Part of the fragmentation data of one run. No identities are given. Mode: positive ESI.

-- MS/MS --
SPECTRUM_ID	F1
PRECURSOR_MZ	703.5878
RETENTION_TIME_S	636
mz	rel. int.
125.054	2
319.259	3
407.311	24
408.313	8
601.512	15
602.520	10
603.521	3
701.479	3
701.815	5
703.583	100

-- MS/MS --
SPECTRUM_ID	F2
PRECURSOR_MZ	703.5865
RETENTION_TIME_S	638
mz	rel. int.
305.243	2
319.261	2
407.312	28
408.311	5
409.320	2
601.515	15
602.517	10
603.522	3
701.807	2
703.585	100

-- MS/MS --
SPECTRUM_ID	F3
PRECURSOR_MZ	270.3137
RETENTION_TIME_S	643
mz	rel. int.
102.127	5
158.190	5
186.219	42
187.223	7
270.312	100

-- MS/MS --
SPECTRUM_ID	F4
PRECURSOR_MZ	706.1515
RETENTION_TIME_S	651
mz	rel. int.
216.925	8
226.950	13
496.277	7
551.331	15
607.386	23
663.449	15
703.516	8
703.586	10
704.597	7
706.149	100

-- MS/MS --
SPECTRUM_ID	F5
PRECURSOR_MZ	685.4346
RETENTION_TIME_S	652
mz	rel. int.
685.435	100

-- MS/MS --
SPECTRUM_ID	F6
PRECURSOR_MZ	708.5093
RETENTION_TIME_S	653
mz	rel. int.
495.264	31
551.328	41
552.329	18
607.388	33
608.392	13
663.449	32
664.453	15
706.148	100
706.480	91
706.813	67

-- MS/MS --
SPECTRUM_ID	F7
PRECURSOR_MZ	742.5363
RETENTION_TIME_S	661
mz	rel. int.
158.965	4
216.920	3
226.947	4
460.280	28
461.282	4
701.506	3
740.168	6
740.505	9
740.848	5
742.534	100

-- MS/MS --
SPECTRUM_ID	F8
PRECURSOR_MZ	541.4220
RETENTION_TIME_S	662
mz	rel. int.
132.984	5
200.949	9
225.045	4
281.299	4
282.280	7
287.194	100
288.196	14
299.194	11
541.418	92

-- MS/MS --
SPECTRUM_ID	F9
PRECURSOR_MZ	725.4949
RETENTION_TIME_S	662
mz	rel. int.
158.963	7
216.919	10
226.950	18
541.427	11
542.426	8
685.435	100
686.439	41
687.434	14
722.238	8
725.493	83

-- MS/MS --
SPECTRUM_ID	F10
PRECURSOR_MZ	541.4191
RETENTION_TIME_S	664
mz	rel. int.
90.975	5
200.949	7
216.918	6
282.281	7
283.279	5
287.194	100
288.197	23
299.195	11
541.421	84

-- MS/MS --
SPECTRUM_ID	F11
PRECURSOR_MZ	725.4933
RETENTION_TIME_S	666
mz	rel. int.
216.923	4
226.947	11
352.893	5
685.434	48
686.439	20
687.444	4
725.494	100

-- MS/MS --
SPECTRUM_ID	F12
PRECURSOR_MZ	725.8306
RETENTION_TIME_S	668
mz	rel. int.
216.918	9
226.947	15
589.522	4
685.432	39
686.436	21
687.443	5
725.828	100

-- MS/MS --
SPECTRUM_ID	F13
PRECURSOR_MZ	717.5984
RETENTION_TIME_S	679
mz	rel. int.
158.965	5
305.245	4
421.327	28
422.332	8
601.523	20
602.522	8
714.465	5
714.718	4
714.972	4
717.599	100

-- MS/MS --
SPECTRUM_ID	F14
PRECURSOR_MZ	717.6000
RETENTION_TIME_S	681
mz	rel. int.
226.950	4
421.325	26
422.330	6
601.521	24
602.520	8
714.472	6
714.719	5
714.975	5
715.224	3
717.600	100

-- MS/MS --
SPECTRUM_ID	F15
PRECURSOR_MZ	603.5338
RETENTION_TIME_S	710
mz	rel. int.
90.974	4
319.257	7
603.532	100

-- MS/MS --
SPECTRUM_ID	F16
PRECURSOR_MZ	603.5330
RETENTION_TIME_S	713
mz	rel. int.
247.238	1
319.260	13
320.263	4
601.514	1
603.534	100

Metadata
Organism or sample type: Homo sapiens
MS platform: maXis
Preparation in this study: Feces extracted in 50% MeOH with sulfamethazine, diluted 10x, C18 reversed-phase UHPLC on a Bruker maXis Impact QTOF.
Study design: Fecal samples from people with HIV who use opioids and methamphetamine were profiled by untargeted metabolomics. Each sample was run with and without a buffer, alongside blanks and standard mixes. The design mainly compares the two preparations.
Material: feces
Clinical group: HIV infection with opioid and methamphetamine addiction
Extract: 50% methanol
Treatment: no buffer
Method: C18 RP-UHPLC, Bruker maXis Impact
Data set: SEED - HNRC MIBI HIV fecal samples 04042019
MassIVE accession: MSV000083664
